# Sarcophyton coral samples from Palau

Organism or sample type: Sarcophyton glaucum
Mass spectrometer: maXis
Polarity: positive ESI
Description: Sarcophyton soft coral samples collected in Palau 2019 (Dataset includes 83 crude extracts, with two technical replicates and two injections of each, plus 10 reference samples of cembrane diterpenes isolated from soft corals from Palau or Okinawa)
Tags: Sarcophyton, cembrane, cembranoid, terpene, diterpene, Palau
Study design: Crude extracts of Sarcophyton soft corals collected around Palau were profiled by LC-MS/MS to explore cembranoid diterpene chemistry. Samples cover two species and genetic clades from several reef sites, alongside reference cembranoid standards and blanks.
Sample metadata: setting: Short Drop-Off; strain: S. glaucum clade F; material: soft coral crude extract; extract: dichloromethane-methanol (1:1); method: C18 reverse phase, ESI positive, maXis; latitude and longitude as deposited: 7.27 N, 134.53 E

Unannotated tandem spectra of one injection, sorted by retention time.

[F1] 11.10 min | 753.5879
753.590 100
497.343 17
469.309 14
361.263 10
470.316 6
498.347 4
392.285 4
751.610 3
621.538 3
349.190 2
104.075 2
622.539 2
611.552 2
311.265 1

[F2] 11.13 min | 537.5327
282.265 100
283.268 19
281.281 19
299.292 18
300.297 6
537.532 2

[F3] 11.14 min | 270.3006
270.301 100
186.199 26
226.233 15
184.183 6
102.096 5
187.204 5
230.123 4
100.080 3
83.051 3
268.248 2
209.131 2
111.086 2
145.072 2
227.240 2

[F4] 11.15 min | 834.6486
834.647 100
832.718 1

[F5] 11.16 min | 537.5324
282.265 100
283.267 22
281.280 18
299.292 18
300.295 6
537.534 3
284.271 3

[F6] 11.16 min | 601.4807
601.480 100
598.484 11
599.476 6
349.190 2
181.060 2
193.061 2
599.316 1
123.056 1
348.252 1
342.237 1
150.117 1
179.115 1

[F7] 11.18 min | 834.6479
834.648 100
496.321 1

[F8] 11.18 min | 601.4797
601.480 100
599.495 3
598.489 3
598.527 2
599.538 2
179.122 1
360.285 1
180.124 1
342.234 1
346.168 1
159.094 1
160.097 1
378.296 1
411.217 1

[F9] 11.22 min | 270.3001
270.301 100
186.200 30
226.233 15
187.204 5
268.246 4
184.181 3
209.133 3
100.044 3
107.055 2
97.068 2
170.165 2
83.051 2

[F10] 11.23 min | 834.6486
834.648 100
831.673 1
224.183 1
832.604 1
832.723 1
831.624 1
128.115 1
496.319 1
655.597 1

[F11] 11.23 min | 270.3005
270.301 100
186.201 22
226.236 16
187.202 3
227.240 3
184.186 3
191.122 2
97.071 2
230.116 1
85.065 1
102.095 1

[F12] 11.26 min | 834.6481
834.647 100
831.610 3
832.674 2
496.326 1
559.510 1
831.716 1
224.185 1
830.620 1
830.685 1
832.728 1
226.938 1
296.142 1
636.593 1
437.272 1

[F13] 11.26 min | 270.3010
270.300 100
186.201 30
226.236 13
268.249 6
254.233 4
227.238 3
187.204 3
102.094 2
128.040 2
97.070 2
184.186 2
188.207 2
230.122 2

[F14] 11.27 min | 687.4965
685.437 100
279.106 44
687.499 41
280.110 11
685.538 7
293.123 6
684.598 2
629.553 2
684.512 2
151.051 2
685.355 2

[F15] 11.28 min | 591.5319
591.531 100
335.280 27
588.540 13
589.534 10
310.298 5
589.484 5
337.255 4
336.273 4
589.432 4
158.939 4
197.059 3
589.395 2
391.198 2
309.310 2

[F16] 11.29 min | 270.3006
270.301 100
186.201 36
226.235 13
102.095 5
187.202 4
184.183 4
158.165 3
97.070 2
268.206 2
83.051 2
230.119 2

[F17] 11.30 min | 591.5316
591.532 100
588.545 37
589.507 32
335.280 26
310.302 13
337.263 11
589.430 10
336.280 10
589.381 7
588.457 7
356.382 6
347.240 6
331.254 5
542.527 5

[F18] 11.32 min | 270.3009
270.300 100
186.200 30
226.233 20
184.187 5
102.098 5
227.239 4
230.124 3
186.175 3
187.205 3
268.252 3
97.070 2

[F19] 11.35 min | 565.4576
565.456 100
563.443 55
309.207 15
307.193 15
107.056 6
119.057 6
264.257 6
147.090 5
563.372 4
151.083 3
310.213 3
199.128 3
121.072 3
562.524 3

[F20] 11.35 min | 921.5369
625.222 100
643.232 75
627.219 42
626.223 40
644.235 24
645.231 23
921.538 20
642.224 12
628.225 11
903.524 11
646.232 8
639.282 8
593.198 8
552.268 8

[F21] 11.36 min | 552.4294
550.627 100
205.140 43
472.367 26
336.228 18
459.358 11
473.369 11
177.142 11
119.057 9
161.110 7
209.112 7
157.076 7
177.106 7
191.121 7
192.124 7

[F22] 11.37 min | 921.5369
625.222 100
626.226 44
643.232 42
627.221 32
644.233 15
645.233 14
628.224 12
921.535 11
642.226 10
903.526 10
593.195 8
904.532 7
905.523 6
646.230 5

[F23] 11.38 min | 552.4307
550.628 100
205.139 21
472.361 14
336.234 13
459.355 11
119.055 9
165.103 8
175.125 7
171.095 7
177.141 7
157.077 6
265.178 6
321.210 6
147.092 6

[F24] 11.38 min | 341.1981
341.197 100
339.181 16
251.108 5

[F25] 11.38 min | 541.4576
541.455 100
539.283 9
165.069 6
300.310 6
538.627 5
499.268 5
335.169 4
311.280 4
285.211 4
282.266 4
256.249 3
169.022 3
264.252 3
283.272 3

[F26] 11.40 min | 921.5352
625.221 100
643.232 44
627.218 42
626.226 39
644.235 18
645.230 12
628.224 11
903.526 11
921.535 10
642.225 8
904.532 8
583.207 7
593.192 7
905.526 6

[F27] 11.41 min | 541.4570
541.460 100
311.287 11
283.270 7
282.272 7
256.247 6
300.317 5
539.364 4
175.125 4
191.084 4
235.110 4
465.242 4
538.613 4
163.086 4
539.432 4

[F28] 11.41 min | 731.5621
731.562 100
349.189 95
350.191 22
728.604 10
383.356 8
161.106 6
729.573 6
428.366 6
729.616 6
147.092 6
149.105 4
201.144 4
384.357 3
369.341 3

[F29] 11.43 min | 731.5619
349.188 100
731.561 98
350.190 22
383.361 14
729.611 7
728.603 6
161.107 4
351.192 4
109.072 3
384.362 3
369.343 3
147.089 3
149.106 2
135.090 2

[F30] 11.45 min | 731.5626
349.189 100
731.562 91
350.192 18
383.359 7
729.602 5
351.195 3
728.603 3

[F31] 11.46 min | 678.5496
678.549 100
614.550 34
422.300 34
331.250 18
615.552 12
675.597 10
358.300 10
423.306 9
676.598 6
332.259 5
676.541 4
616.552 3
165.067 2
405.293 2

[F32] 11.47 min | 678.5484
678.549 100
422.301 35
614.549 29
358.298 13
615.550 12
423.305 11
331.253 11
675.597 5
424.298 4
359.302 4
332.254 3
360.315 3
616.549 3
676.593 3

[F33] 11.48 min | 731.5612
349.188 100
731.561 98
350.192 17
729.604 6
383.358 4
728.597 3
351.196 2
135.090 2

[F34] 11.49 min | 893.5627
539.239 100
540.243 35
893.562 29
615.258 21
541.246 8
616.260 7
614.251 4
583.230 3

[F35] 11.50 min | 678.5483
678.548 100
422.300 34
614.548 28
358.298 16
615.552 12
423.304 9
331.251 5
359.304 5
675.594 2
424.303 2
360.313 2
616.555 2
165.068 2
220.146 2

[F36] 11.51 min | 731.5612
731.562 100
349.189 94
350.191 21
729.609 8
383.361 5
728.600 4
665.509 4
428.370 3
666.517 2
381.341 2
351.200 2

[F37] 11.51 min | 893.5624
539.240 100
540.242 39
893.560 34
615.258 20
616.264 9
541.251 6
583.230 4
538.235 3

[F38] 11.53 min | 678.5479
678.547 100
422.299 39
614.548 30
358.299 15
615.552 15
423.305 12
331.254 4
359.302 4
616.557 3
360.314 3
424.296 3
675.589 3
136.047 2
220.147 2

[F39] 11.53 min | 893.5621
539.239 100
540.244 38
893.562 33
615.256 21
541.246 8
616.263 6
614.249 3
583.233 3
542.235 2
538.238 2

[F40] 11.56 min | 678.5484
678.548 100
422.301 47
614.547 35
358.298 18
423.303 13
615.553 11
359.305 6
331.252 4
360.314 3
616.558 3
675.591 2
424.298 2
676.551 2
220.148 1

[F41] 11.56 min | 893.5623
539.239 100
540.244 40
893.558 34
615.259 14
541.246 8
616.263 8
583.234 4
570.264 3
614.257 3
564.238 2
825.674 2

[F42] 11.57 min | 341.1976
341.197 100
339.178 12
209.057 7
165.028 5

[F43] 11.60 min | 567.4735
567.474 100
311.223 32
564.637 29
565.453 25
310.297 21
565.615 11
312.224 11
226.932 11
284.282 9
565.318 8
283.250 8
282.260 7
565.279 7
565.567 7

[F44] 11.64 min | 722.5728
722.574 100
438.295 23
658.575 18
374.295 10
685.436 10
439.298 9
719.547 8
720.565 5
104.078 4
659.575 4
132.073 4
440.304 3
686.442 2
349.185 2

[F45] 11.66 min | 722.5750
722.574 100
438.293 27
658.573 19
374.294 13
659.583 9
439.300 9
685.437 6
719.548 5
720.574 4
104.076 4
375.297 3
660.587 2
720.637 2
720.522 2

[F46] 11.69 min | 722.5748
722.575 100
438.296 27
658.576 23
374.292 14
659.581 8
439.301 7
685.438 6
375.297 5
720.531 5
104.075 3
152.045 3
719.563 3
311.133 3
719.530 2

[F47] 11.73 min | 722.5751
722.572 100
438.296 27
658.579 22
659.574 13
374.294 11
439.302 10
104.074 7
685.437 6
719.566 6
686.442 5
660.575 4
349.188 4
720.593 3
720.533 3

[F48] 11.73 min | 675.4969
293.123 100
675.499 76
422.299 16
294.126 12
295.136 9
614.545 6
673.534 5
383.354 5
423.299 4
353.180 4
673.480 4
161.105 4
531.424 4
301.279 3

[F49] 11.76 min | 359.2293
359.229 100
357.196 27
357.159 14
301.201 8
313.180 7
357.249 6
161.074 5

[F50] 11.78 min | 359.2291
359.229 100
357.196 21
104.937 6
315.178 4
357.147 4
122.950 4
165.060 4
317.198 4

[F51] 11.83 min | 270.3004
270.300 100
186.201 39
226.234 16
268.248 7
102.096 4
85.070 3
227.243 2
149.043 2

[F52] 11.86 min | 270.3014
270.300 100
186.200 39
226.236 11
83.052 5
227.238 3
132.961 3
268.248 2
230.124 2

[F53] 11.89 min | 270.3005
270.301 100
186.201 24
226.236 16
227.243 5
97.067 3
187.202 2
83.051 2
230.126 2
100.080 2
95.055 2

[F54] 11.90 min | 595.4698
595.470 100
592.675 27
593.493 19
593.682 10
339.218 8
310.296 6
592.487 5
295.104 4
340.211 4
195.076 4
229.176 3
119.056 3
535.453 3
593.297 3

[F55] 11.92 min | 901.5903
591.260 100
623.287 54
901.592 46
592.264 39
624.289 24
563.263 18
622.279 17
869.565 15
593.268 10
870.570 9
559.232 9
531.239 8
564.269 6
625.289 6

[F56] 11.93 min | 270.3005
270.301 100
186.200 42
226.233 23
268.248 5
184.183 5
227.239 4
81.035 4
128.116 3
204.040 3
83.052 3
187.200 3
142.132 3

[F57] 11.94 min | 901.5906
591.261 100
901.591 52
623.288 45
592.264 38
624.289 19
869.562 18
563.265 16
622.277 13
559.230 10
593.267 9
870.572 9
531.235 8
564.264 6
625.295 5

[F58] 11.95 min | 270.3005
270.301 100
186.200 42
226.237 38
254.232 6
227.236 6
102.096 6
187.202 5
230.119 4
203.052 4
268.251 4
185.189 3
156.151 3
97.067 3
204.044 3

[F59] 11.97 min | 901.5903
591.259 100
901.589 54
623.288 49
592.262 45
624.291 22
869.562 15
622.278 15
563.263 14
531.238 13
593.261 8
559.232 8
870.561 6
532.239 5
564.269 4

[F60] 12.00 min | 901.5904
591.260 100
901.591 46
623.287 45
592.263 42
624.291 17
563.264 17
869.560 15
622.278 13
593.265 9
559.232 9
870.561 9
531.234 8
564.267 6
532.243 5
